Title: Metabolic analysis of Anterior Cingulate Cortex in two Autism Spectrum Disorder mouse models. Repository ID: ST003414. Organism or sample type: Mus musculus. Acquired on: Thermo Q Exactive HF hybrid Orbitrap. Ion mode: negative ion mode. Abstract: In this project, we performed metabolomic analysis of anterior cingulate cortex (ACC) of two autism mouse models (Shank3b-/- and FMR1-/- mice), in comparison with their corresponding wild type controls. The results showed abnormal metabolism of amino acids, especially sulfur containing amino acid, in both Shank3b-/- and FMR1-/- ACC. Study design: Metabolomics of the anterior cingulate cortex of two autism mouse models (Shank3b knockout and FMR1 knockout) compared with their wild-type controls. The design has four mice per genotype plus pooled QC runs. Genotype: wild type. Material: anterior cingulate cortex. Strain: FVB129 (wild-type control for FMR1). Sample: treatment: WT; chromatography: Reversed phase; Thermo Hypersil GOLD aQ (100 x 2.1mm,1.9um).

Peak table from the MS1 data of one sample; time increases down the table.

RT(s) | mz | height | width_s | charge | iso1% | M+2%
583 | 819.9876 | 1.7e5 | 5 | - | - | -
583 | 962.5914 | 1.5e5 | 5 | - | - | -
583 | 922.3564 | 1.2e5 | 4 | - | - | -
583 | 820.1342 | 1.2e5 | 6 | - | - | -
583 | 820.0610 | 1.7e5 | 4 | - | - | -
583 | 885.6663 | 1.5e5 | 6 | - | - | -
584 | 851.3696 | 2.3e5 | 1 | - | - | -
584 | 885.5053 | 2.0e5 | 4 | - | - | -
584 | 922.4437 | 1.3e5 | 5 | - | - | -
584 | 922.4013 | 1.1e5 | 4 | 3 | 135 | -
584 | 851.4859 | 2.4e5 | 3 | - | - | -
584 | 790.4877 | 1.1e5 | 1 | - | - | -
584 | 819.7634 | 1.1e5 | 2 | - | - | -
584 | 851.5252 | 2.1e5 | 1 | - | - | -
584 | 851.6424 | 2.0e5 | 1 | - | - | -
584 | 922.6102 | 2.0e5 | 3 | - | - | -
584 | 922.5713 | 1.8e5 | 5 | - | - | -
584 | 885.7847 | 1.3e5 | 7 | - | - | -
584 | 962.6795 | 1.2e5 | 5 | - | - | -
584 | 432.1821 | 3.0e5 | 4 | 1 | 25 | -
584 | 885.4220 | 1.9e5 | 3 | - | - | -
584 | 763.3660 | 1.8e5 | 1 | - | - | -
584 | 116.9068 | 1.7e5 | 7 | - | - | -
584 | 885.6245 | 1.5e5 | 6 | - | - | -
584 | 237.9780 | 1.0e5 | 42 | - | - | -
585 | 819.9497 | 1.7e5 | 5 | - | - | -
585 | 885.5464 | 1.6e5 | 2 | - | - | -
585 | 851.7161 | 1.5e5 | 2 | - | - | -
585 | 1006.5745 | 1.5e5 | 3 | - | - | -
585 | 962.8546 | 1.3e5 | 2 | - | - | -
585 | 115.9162 | 1.2e5 | 6 | - | - | -
585 | 851.5627 | 2.3e5 | 1 | - | - | -
585 | 235.9090 | 1.4e5 | 3 | - | - | -
585 | 922.3580 | 1.2e5 | 1 | - | - | -
586 | 885.7063 | 2.0e5 | 4 | - | - | -
586 | 235.0400 | 1.8e5 | 25 | - | - | -
586 | 962.6381 | 1.2e5 | 5 | - | - | -
586 | 819.8375 | 1.8e5 | 3 | - | - | -
586 | 1051.5326 | 1.4e5 | 5 | 2 | 117 | -
586 | 790.6314 | 1.2e5 | 2 | - | - | -
